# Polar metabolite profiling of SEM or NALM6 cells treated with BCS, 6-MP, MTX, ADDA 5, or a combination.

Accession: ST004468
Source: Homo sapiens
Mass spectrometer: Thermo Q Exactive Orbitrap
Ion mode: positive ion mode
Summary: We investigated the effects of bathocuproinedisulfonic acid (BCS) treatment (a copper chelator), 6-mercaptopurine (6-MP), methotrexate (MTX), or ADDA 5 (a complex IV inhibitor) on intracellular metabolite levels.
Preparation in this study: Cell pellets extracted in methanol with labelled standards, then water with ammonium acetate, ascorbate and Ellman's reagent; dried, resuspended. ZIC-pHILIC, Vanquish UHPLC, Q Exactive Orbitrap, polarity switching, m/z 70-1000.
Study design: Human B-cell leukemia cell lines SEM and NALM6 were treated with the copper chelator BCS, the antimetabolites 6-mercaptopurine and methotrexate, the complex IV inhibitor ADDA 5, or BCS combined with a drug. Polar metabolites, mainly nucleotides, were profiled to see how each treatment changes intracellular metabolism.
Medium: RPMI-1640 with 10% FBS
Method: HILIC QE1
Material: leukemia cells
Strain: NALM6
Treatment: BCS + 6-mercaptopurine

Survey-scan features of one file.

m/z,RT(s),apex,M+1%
221.055,156,5.4e5,-
413.126,156,5.2e5,-
716.558,156,5.1e5,-
770.563,156,4.9e5,51
277.129,156,4.9e5,-
135.055,156,4.4e5,-
152.070,156,4.4e5,-
233.103,156,4.3e5,-
276.097,156,4.1e5,-
217.108,156,4.0e5,-
209.092,156,3.9e5,-
274.274,156,3.9e5,-
178.061,156,3.8e5,-
350.098,156,3.7e5,-
337.113,156,3.6e5,-
718.538,156,3.5e5,-
203.062,156,3.4e5,-
659.073,156,3.4e5,-
148.087,156,3.4e5,-
772.620,156,3.3e5,-
263.102,156,3.1e5,-
238.064,156,3.0e5,-
361.150,156,3.0e5,-
221.169,156,3.0e5,-
308.124,156,2.9e5,-
790.569,156,2.8e5,-
352.059,156,2.6e5,-
229.199,156,2.6e5,-
409.124,156,2.4e5,-
366.129,156,2.3e5,-
356.037,156,2.3e5,-
254.113,156,2.3e5,-
293.124,156,2.3e5,-
128.070,156,2.2e5,-
359.108,156,2.0e5,-
172.152,156,1.9e5,-
721.506,157,6.1e5,-
340.144,157,6.0e5,-
518.256,157,5.3e5,-
240.180,157,4.0e5,-
193.077,157,3.8e5,-
475.074,157,3.8e5,-
162.055,157,2.5e5,-
263.113,157,2.1e5,-
664.455,157,1.8e5,-
155.092,159,4.1e5,-
240.097,159,2.3e5,-
167.091,162,7.8e5,-
420.331,162,6.6e5,-
451.026,162,6.1e5,-
127.086,162,5.1e5,-
167.023,162,4.9e5,-
237.087,162,4.7e5,-
170.117,162,4.3e5,-
218.092,162,4.2e5,-
435.219,162,4.1e5,-
160.075,162,3.9e5,-
339.129,162,3.7e5,-
444.379,162,3.7e5,-
241.118,162,3.5e5,-
271.055,162,3.4e5,-
537.191,162,3.3e5,-
254.107,162,3.1e5,-
337.102,162,2.9e5,-
188.081,162,2.6e5,-
323.033,162,2.5e5,-
112.075,162,2.4e5,-
301.102,162,2.4e5,-
522.251,162,2.3e5,-
120.044,162,2.3e5,-
181.060,162,2.1e5,-
163.097,164,9.5e5,-
130.086,164,5.4e5,-
89.060,164,5.2e5,-
158.081,164,4.2e5,-
124.076,164,3.2e5,-
104.070,164,2.1e5,-
133.086,164,2.0e5,-
102.091,164,1.9e5,-
298.097,165,9.5e5,-
138.091,165,6.0e5,-
351.166,165,3.7e5,-
219.124,165,3.7e5,-
467.123,165,3.0e5,-
188.128,165,2.4e5,-
525.099,165,2.0e5,-
169.133,165,1.8e5,-
229.070,167,8.3e5,-
151.050,167,6.5e5,-
99.055,167,5.4e5,-
137.082,167,3.4e5,-
115.050,167,2.8e5,-
153.077,169,8.5e5,-
111.066,169,7.5e5,-
124.049,169,6.4e5,-
76.039,169,3.8e5,-
166.108,169,3.3e5,-
465.075,169,2.0e5,-
101.071,170,6.6e5,-
112.050,170,6.4e5,-
135.080,170,1.8e5,-
154.097,172,8.8e5,-
111.091,172,8.7e5,-
324.064,172,7.5e5,-
138.066,172,7.2e5,-
299.087,172,7.1e5,-
124.123,172,5.9e5,-
349.096,172,5.8e5,-
126.102,172,5.5e5,-
208.154,172,5.0e5,-
122.071,172,4.2e5,-
226.070,172,3.9e5,-
164.082,172,3.7e5,-
207.076,172,3.7e5,-
468.107,172,3.5e5,-
438.220,172,3.4e5,-
178.108,172,3.3e5,-
278.074,172,3.2e5,-
110.060,172,2.9e5,-
215.074,172,2.8e5,-
223.107,172,2.7e5,-
181.108,172,2.5e5,-
117.102,172,2.4e5,-
142.097,172,2.4e5,-
128.118,172,2.4e5,-
204.076,172,2.4e5,-
313.150,172,2.4e5,-
338.134,172,2.2e5,-
307.092,172,2.2e5,-
283.055,172,2.2e5,-
214.180,172,1.8e5,-
280.129,173,6.8e5,-
182.092,173,6.2e5,-
203.081,173,4.5e5,-
270.096,173,4.1e5,-
307.038,173,3.1e5,-
367.059,173,2.0e5,-
238.089,173,1.8e5,-
276.195,173,1.4e5,-
258.097,173,1.3e5,-
87.092,175,7.0e5,-
411.096,175,6.8e5,-
341.043,175,6.5e5,-
85.076,175,5.9e5,-
170.044,175,5.5e5,-
103.086,175,4.6e5,-
188.055,175,3.8e5,-
207.124,175,3.8e5,-
491.104,175,3.6e5,-
498.879,175,3.1e5,-
329.134,175,3.1e5,-
223.071,175,2.5e5,-
296.087,175,2.5e5,-
117.066,175,2.4e5,-
134.081,175,2.2e5,-
86.060,175,1.9e5,-
353.098,175,1.8e5,-
371.108,177,9.4e5,-
878.876,177,7.1e5,-
234.133,177,6.7e5,-
474.009,177,6.2e5,-
281.113,177,5.9e5,-
352.113,177,5.9e5,-
311.123,177,5.2e5,-
355.063,177,5.2e5,-
284.124,177,5.0e5,-
471.035,177,5.0e5,-
298.139,177,4.5e5,-
255.097,177,4.2e5,-
314.134,177,3.9e5,-
210.087,177,3.9e5,-
326.134,177,3.6e5,-
310.102,177,3.4e5,-
365.091,177,3.3e5,-
190.061,177,3.3e5,-
396.198,177,3.1e5,-
208.071,177,3.0e5,-
84.508,177,2.8e5,-
127.050,177,2.6e5,-
342.101,177,2.5e5,-
363.166,177,2.4e5,-
368.108,177,2.4e5,-
89.071,177,2.2e5,-
267.144,177,2.2e5,-
424.134,177,2.2e5,-
110.071,177,2.2e5,-
295.032,177,2.1e5,-
172.133,177,1.9e5,-
328.077,177,1.8e5,-
167.092,178,4.6e5,-
126.066,178,3.0e5,-
194.092,180,9.5e5,-
152.081,180,8.3e5,-
255.108,180,7.5e5,-
200.055,180,7.4e5,-
452.928,180,5.6e5,-
322.139,180,5.5e5,-
235.068,180,5.4e5,-
482.905,180,5.3e5,-
354.074,180,5.2e5,-
